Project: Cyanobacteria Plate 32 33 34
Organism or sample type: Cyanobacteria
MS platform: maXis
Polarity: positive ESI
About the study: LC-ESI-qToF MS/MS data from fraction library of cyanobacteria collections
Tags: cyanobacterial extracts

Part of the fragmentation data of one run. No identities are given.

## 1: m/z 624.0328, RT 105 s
622.0291:999 540.0056:120 415.9768:96 477.9921:87 558.0118:72 413.9689:67 329.9519:63 624.0244:61 269.9359:53 352.9503:49 541.0060:49 331.9539:36 475.9899:33 353.9532:32

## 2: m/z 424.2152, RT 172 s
424.2151:999 252.1045:273 222.0960:146 140.0524:127 166.0681:114 372.2005:94 408.2192:88 97.0107:83 390.2076:77 254.1212:67 138.0327:66 406.2012:64 178.0670:51 116.0522:46 161.0592:45 143.0853:45 404.1888:44 340.1778:43 253.1073:41 194.1039:40 149.0431:39 181.0923:38 133.0647:38 204.1385:37 192.0849:36 422.2009:36 128.0589:35 154.0708:35

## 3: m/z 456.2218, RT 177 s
456.2226:999 181.0896:116 252.1041:115 180.0886:99 454.2504:94 198.0603:88 166.0683:86 438.2090:85 328.2099:81 358.2162:73 374.2152:72 117.0755:71 173.1324:66 154.0648:66 157.0371:66 440.2082:65 436.1881:60 279.1230:53 376.2299:51 113.0394:51 254.1200:48 254.0821:47 375.2145:46 219.0984:45 208.0758:43 439.2198:43 177.0830:41 266.1199:41

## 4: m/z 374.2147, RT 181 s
374.2142:999 157.1033:87 221.0974:87 187.1103:80 145.1026:79 192.0883:75 97.0090:74 119.0889:74 143.0849:63 358.2232:60 372.2115:58 139.0418:56 159.0762:56 161.0948:54 107.0498:52 343.1933:52

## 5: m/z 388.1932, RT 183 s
388.1929:999 338.1604:129 257.1013:121 370.1827:114 180.0861:88 372.1990:79 166.0671:77 141.0382:70 358.1782:70 105.0695:67 386.1987:65 145.1003:65 119.0872:64 97.0082:63 121.0622:63 316.1341:63 161.0593:61 131.0859:61 106.0733:58 153.0654:58 386.2307:58 215.1077:58 202.0946:56 232.1387:55 107.0479:53 241.1264:53 151.0763:52 373.1975:52

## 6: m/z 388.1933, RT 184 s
388.1943:999 370.1828:162 145.1029:148 166.0718:146 372.2010:146 338.1595:141 173.0958:134 141.0373:120 140.0551:113 340.1758:112 386.2022:112 173.1358:111 152.0492:106 105.0690:105 133.0656:101 374.2148:101 356.1675:97 332.1319:93 257.0948:93 154.9838:92 155.0878:91 168.0550:88 145.0650:87 161.0580:86 339.1556:86 136.9740:84 222.0960:82 131.0847:81

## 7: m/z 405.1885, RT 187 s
374.2153:999 99.0264:136 290.1570:128 278.1203:96 155.0870:71 306.1746:70 301.1433:64 324.1854:64 204.0818:60 342.1840:60 356.2061:60 215.1065:57 175.0744:55 224.1063:55 178.0676:54 376.1818:54 405.1897:53 272.1488:52 131.0870:51 248.1141:50 227.1420:50 166.0669:48 165.0468:47 388.1986:43 153.0568:43 304.1351:42 163.0753:41 307.1908:41

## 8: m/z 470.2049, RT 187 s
470.2020:999 140.0523:248 166.0677:138 168.0457:135 159.0083:112 170.0639:110 341.1773:103 211.0778:102 120.0851:100 438.1809:99 129.0695:97 156.0462:93 232.0760:93 192.0843:92 279.1411:88 149.0415:87 289.0614:87 142.0458:86 119.0837:85 372.1925:85 340.1774:85 153.0588:84 168.0937:81 440.1743:79 175.1121:76 225.0524:72 390.2069:72 113.0441:70

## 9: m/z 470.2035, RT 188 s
470.2020:999 140.0516:237 147.0797:154 340.1674:118 279.1269:106 152.0525:106 372.1920:98 168.0500:86 113.0407:84 391.2171:80 370.1315:74 153.0613:72 157.0300:71 159.1131:69 390.2091:68 142.0581:63 189.0603:62 211.0785:61 357.1141:61 392.2174:59 159.0784:58 159.0151:58 166.0688:58 260.1191:58 384.1331:57 170.0650:56 194.1037:56 198.0934:56

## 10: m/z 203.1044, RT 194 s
203.1040:999 109.0650:52

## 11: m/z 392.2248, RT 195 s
358.2203:999 392.2263:278 359.2240:202 374.2152:129 360.2203:65 342.1868:55 274.1628:55 326.1923:48 181.0910:42 152.0527:41 178.0699:41 390.2094:39 143.0840:31 141.0700:25 99.0252:24 166.0695:23

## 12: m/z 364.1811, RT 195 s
205.0840:999 165.0530:386 259.1277:230 206.0871:187 317.1343:174 245.1180:161 362.2142:128 364.1820:100 176.0779:74 318.1401:73 187.1124:68 329.1690:64 166.0552:60 164.0792:56 173.0941:50 199.0743:50 299.1255:50 219.1096:49 135.0387:48 157.0979:46 344.2017:46 97.0096:46 221.0835:46 189.1280:45 215.0651:45 158.0661:44 147.0780:44 179.0696:43

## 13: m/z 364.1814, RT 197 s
205.0829:999 165.0516:441 317.1345:366 259.1301:243 245.1156:170 299.1260:99 329.1739:96 206.0849:87 247.1345:56 131.0840:49 199.0713:49 129.0692:48 164.0791:48 128.0641:47 203.1006:45 318.1395:45 135.0414:45 149.0628:44 180.0739:44 204.1136:44 162.0623:43 165.0901:43 260.1325:43 246.1183:42 191.1399:41 121.0674:41 191.0664:40 362.2133:39

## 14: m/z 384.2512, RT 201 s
384.2513:999 173.0953:107 201.0919:86 117.0711:70 136.9737:62 148.0740:58 145.1015:57 161.1289:49 321.1559:43 135.0463:33 105.0694:32 107.0823:32 183.0839:32 346.1513:31 159.0818:30 133.0983:30 364.1736:29

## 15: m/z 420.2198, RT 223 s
420.2201:999 342.1911:73 194.0975:66 153.0578:60 152.0500:46 167.0721:45 360.2000:44 117.0672:43 230.1501:42 107.0508:40 123.0302:38 161.0931:38 164.0528:38 125.0311:37 97.0127:36 166.0695:36 137.0418:35 105.0691:35 180.0822:32 357.2196:30 178.0649:30 317.1042:27 103.0558:25 169.0586:25 224.1008:25 148.1116:24 343.1955:24 195.1126:24

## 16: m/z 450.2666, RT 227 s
221.1904:999 450.2658:331 319.2275:187 123.0796:128 161.0954:106 166.0699:102 277.2151:98 207.1747:95 400.2284:84 161.1302:80 109.0648:78 128.0612:77 187.1089:77 131.0947:75 145.0633:73 99.0228:71 194.0992:69 137.0977:68 227.0931:61 369.2048:61 222.1960:61 145.1060:59 143.0845:58 179.1085:56 153.0924:53 124.0219:53 435.2748:52 418.2399:51

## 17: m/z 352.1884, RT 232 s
352.1904:999 350.3036:160 107.0872:93 129.0693:92 155.0840:77 193.1198:59 251.1212:55

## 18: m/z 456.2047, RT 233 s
168.0464:999 221.1882:323 456.2078:200 169.0495:155 254.0853:127 126.0022:98 170.0420:87 208.0757:82 222.1995:82 152.0524:74 424.2148:69 184.0447:61 143.0860:56 137.0977:52 180.0457:52

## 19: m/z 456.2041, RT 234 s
168.0467:999 221.1885:191 456.2028:187 152.0513:154 222.1938:118 424.2171:90 169.0498:89 190.0659:87 254.0824:78 153.0257:67 236.0772:66 166.0396:57 220.0770:57 206.0565:57 370.1635:54 127.0090:49 158.1028:47 194.0601:45

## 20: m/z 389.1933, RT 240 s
303.1217:999 287.1650:628 132.0800:432 151.0367:425 166.0696:398 245.1150:355 159.0793:346 191.0699:323 374.2160:319 161.1006:315 357.2039:311 342.1928:307 269.1555:298 140.0549:273 261.1240:263 389.1939:252 143.0832:250 158.0692:248 149.1307:234 152.0567:231 227.1433:231 180.0854:229 147.0789:227 107.0478:219 247.1295:219 157.0991:217 137.0415:215 139.0357:211

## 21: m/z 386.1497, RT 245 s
386.1496:999 117.0684:58 154.9812:55 202.0910:53 214.1223:44 119.0825:43 159.0889:39 239.1385:39 301.2148:36 384.1964:34 119.0460:33 185.0936:28

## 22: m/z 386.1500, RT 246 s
386.1489:999 160.0727:29 136.9729:22 91.0577:20 117.0671:16 143.0855:15 327.1200:12 185.0943:12 266.9811:11 133.0518:10 107.0484:9 169.1045:9 131.0856:8

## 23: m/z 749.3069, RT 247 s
386.1500:999 388.1472:236 387.1518:182 389.1493:31

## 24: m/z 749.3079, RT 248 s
386.1497:999 388.1471:260 387.1524:208 389.1482:41

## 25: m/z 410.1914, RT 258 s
410.1896:999 178.0663:105 390.2069:91 91.0533:90 99.0260:89 192.0836:85 356.2043:85 260.1153:84 103.0549:82 391.2073:75 105.0707:74 166.0699:74 191.0739:73 360.1587:70 378.1641:69 152.0552:68 376.2050:67 169.0983:62 155.0839:60 141.0706:60 139.0303:57 285.1495:56 259.1326:54 236.1250:49

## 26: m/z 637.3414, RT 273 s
331.1872:999 205.0833:870 245.1136:169 332.1915:168 313.1767:150 206.0843:91 328.2250:46 285.1478:35 227.0523:30 233.1089:29 347.1495:29 193.0823:28 246.1149:27 314.1830:25 204.1157:24 153.0562:24 267.0912:22 329.1390:22 330.1978:21 173.0947:21 333.1973:21

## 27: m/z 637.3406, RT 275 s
331.1874:999 205.0836:927 313.1764:194 245.1134:170 332.1920:120 206.0877:91 329.1373:59 333.2433:59 233.1109:56 328.2249:54 177.0882:49 173.0926:43 244.1434:42 347.1525:39 164.0785:35 193.0864:35 344.2228:32 227.0652:31 285.1482:31 330.1604:27 204.1126:26 203.1067:23 262.1157:23 333.1961:23 329.2263:22 314.1789:22

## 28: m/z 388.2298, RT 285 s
309.2032:999 388.2298:699 310.2049:285 235.1310:96 328.2068:91 178.0662:90 291.1905:72 303.1174:72 152.0513:71 121.0622:59 91.0542:58 192.0821:56 129.0671:55 292.2063:55

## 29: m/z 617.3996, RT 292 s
331.1868:999 309.2042:448 333.2039:282 246.1599:195 310.2068:175 205.0830:141 332.1885:138 245.1157:135 149.0927:116 313.1787:111 165.0518:84 195.0964:67 217.0801:59 334.2056:59 187.0730:50 221.1097:46 330.1530:43 204.1146:42 311.2090:38 205.1203:34 335.1623:32 285.1471:29 131.0117:29

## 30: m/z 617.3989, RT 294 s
331.1858:999 309.2030:605 333.2043:543 332.1876:184 165.0509:155 205.0845:154 334.2026:144 103.9838:143 246.1582:125 149.0941:118 313.1780:100 310.2108:100 245.1142:93 204.1139:79 166.0999:69 291.1969:68 217.0867:61 188.0786:57 247.1590:57 131.0083:55 213.1222:54 159.0795:41 335.1593:40 116.9901:39 164.0851:38 206.0831:37

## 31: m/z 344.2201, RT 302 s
230.1155:999 344.2224:214 231.1211:209 326.2039:79 302.2198:77 105.0330:70 216.0995:67 188.1070:64 175.1467:62 218.1153:60 173.1283:55 342.1387:54 327.2088:52 160.0779:48 146.1074:47 105.0718:44 131.0850:42 145.1008:42 119.0869:41 187.1487:41

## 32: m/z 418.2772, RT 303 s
418.2769:999 386.2458:213 140.0532:72 388.2450:70 152.0521:69 179.0681:69 129.0720:68 318.1895:65 145.0978:58 260.1418:54 166.0675:52 106.0679:51

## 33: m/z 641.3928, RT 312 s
333.2040:999 245.1150:728 315.1932:263 357.2024:194 334.2050:164 246.1201:125 316.1971:98 207.0983:92 337.1055:92 358.2113:82 189.0852:81 135.0770:56 247.1287:54 311.1650:54 327.2304:54

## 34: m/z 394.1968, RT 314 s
394.1949:999 152.0545:152 319.2301:140 133.1001:94 105.0703:88 109.1008:81 283.1288:77 129.0698:75 131.0873:74 363.1727:68 342.1931:66 166.0654:61 392.2241:61 157.1064:49 143.0837:48 179.0740:48 155.0887:48 139.0419:47 168.0430:46

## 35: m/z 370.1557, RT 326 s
370.1557:999 268.2636:27 202.1186:20 158.1027:19 195.1336:15 254.1131:13

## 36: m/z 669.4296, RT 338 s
335.2188:999 206.1272:482 357.2037:435 359.2179:214 336.2196:194 358.2042:188 151.0366:140 135.0777:130 228.1105:100 313.1779:91 231.0990:67 223.1274:61 191.0673:55 247.1327:52 339.1936:52 340.1961:47 245.1136:44 360.2164:43 337.1055:42 105.0705:40 235.1284:39 317.2091:39 238.1156:38 333.2075:37 207.1289:34 165.0535:29 362.1512:28 205.1127:27

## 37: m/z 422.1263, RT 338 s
290.0920:999 292.0916:179 291.0932:132 422.1267:90 168.0474:54 293.0956:53 232.0978:46 214.0820:41 369.1362:37 370.1351:37 160.0722:36 406.1096:33 254.1141:31 185.0928:30 152.0496:29 181.0610:29 272.1206:29 211.1492:29 278.0872:28 106.0254:24 239.0977:23 162.0551:22 252.1004:22 206.0589:21 343.2215:21 153.0600:20

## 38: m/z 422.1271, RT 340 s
290.0926:999 292.0897:285 291.0970:175 232.0960:54 272.1244:47 370.1280:46 422.1235:45 160.0735:42 293.0891:39 119.0881:31 159.1092:30 254.1218:29 390.2108:29 95.0868:29 200.1070:24 192.0826:24 178.0710:23 168.0509:23 214.0815:23 387.3213:22

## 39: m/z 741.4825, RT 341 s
382.2362:999 383.2408:182 422.1260:123 269.1052:121 292.0884:115 352.1896:96 384.2403:95 366.2419:90 425.1291:90 424.1284:86 290.0921:83 365.1495:77 351.1844:75 335.2124:72 382.2896:65 291.0963:57 360.2244:52 337.1703:49 382.0477:48 315.1638:46

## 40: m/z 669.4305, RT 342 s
359.2201:999 335.2189:717 247.1302:714 357.2030:660 341.2083:286 317.2065:239 151.0372:237 358.2064:160 360.2208:143 336.2209:128 333.2006:115 191.0689:109 192.1115:104 232.1435:102 269.1152:95 231.0978:90 318.2139:86 257.1107:84 339.1912:82 206.1268:80 313.1710:69 355.2221:64 355.1775:63 175.1130:62 174.1026:61 205.0843:61 248.1363:60 207.0988:56

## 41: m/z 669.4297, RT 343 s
359.2187:999 335.2195:436 357.2018:376 247.1293:220 360.2216:176 341.2094:159 193.0829:148 232.1453:130 358.2083:105 336.2233:99 339.1907:87 317.2085:80 173.0935:78 191.0661:68 207.0993:65 192.1102:63 318.2109:62 249.1407:48 342.2133:48 209.1122:48 221.1160:41 359.2665:41 231.1005:41 233.1132:41 165.0510:40 213.1233:39 191.1029:37 121.0255:35

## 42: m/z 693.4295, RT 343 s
359.2200:999 382.2333:898 193.0823:284 357.2025:243 383.2372:243 381.2003:211 341.2076:209 358.2018:183 360.2243:157 339.1890:152 363.1965:116 215.0670:115 229.0798:114 195.1001:94 273.1531:94 232.1476:93 366.1365:84 231.0991:79 379.1881:77 380.1849:72 146.0292:61 342.2131:56 192.1113:55 369.1412:55 323.1982:54 194.0899:53

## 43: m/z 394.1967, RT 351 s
394.1976:999 152.0510:89 140.0523:70 317.2083:55 181.0925:52 130.0793:51 166.0679:47 97.0103:42 159.1147:42 105.0697:40 153.0559:38 362.1762:38 131.0881:37 106.0643:37 134.0955:37 151.0544:36 100.0230:27 199.1741:26 157.1053:24 156.0889:24

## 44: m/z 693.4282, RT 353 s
359.2192:999 271.1310:547 382.2350:306 341.2106:181 383.2388:135 360.2215:133 272.1348:126 230.1289:121 363.1862:118 189.0862:97 211.0724:92 381.2043:90 357.1996:82 191.0656:71 342.2140:71 374.1409:68 273.1420:62 211.1089:51 191.1054:46 229.0855:45 272.1783:45 293.1060:45 343.2249:45 234.1250:43 255.1796:43 233.1088:43

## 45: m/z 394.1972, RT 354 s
394.1974:999 317.2055:150 119.0855:106 148.1110:76 157.0976:75 130.0771:72 159.1140:71 253.1940:64 117.0683:62 140.0498:62 362.1768:60 261.1494:47 181.0927:42 145.1031:41 209.1326:41

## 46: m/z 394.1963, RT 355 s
394.1980:999 141.0680:100 166.0715:85 152.0500:77 279.2171:75 145.0981:73 157.0995:71 225.1617:65 317.2046:58 129.0692:48 379.2451:45

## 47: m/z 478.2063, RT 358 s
478.2074:999 344.2575:254 366.2418:98 345.2649:67 174.0898:57 397.2535:49 145.1001:48 119.0836:47 91.0551:41 185.1333:38 312.2364:37 117.0665:32 346.2699:26 157.1023:25 262.2129:24

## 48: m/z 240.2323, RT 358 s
240.2319:999 170.1556:127 171.1537:44

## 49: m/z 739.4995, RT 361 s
382.2361:999 366.2383:288 383.2378:156 398.2288:107 400.2326:81 396.2545:54 387.1938:53 405.1950:52 218.1167:45 399.2301:45 381.1964:34 337.1037:32 406.1265:29

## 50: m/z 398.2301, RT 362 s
398.2320:999 396.2523:269 163.0732:140 296.2931:88 136.0826:74 202.0800:55 338.1195:54 190.0846:53 396.2034:44 117.0718:38 297.2991:38

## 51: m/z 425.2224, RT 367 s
425.2226:999 366.2385:376 367.2457:115 345.2601:89 368.2374:82 344.2616:70 119.0856:54
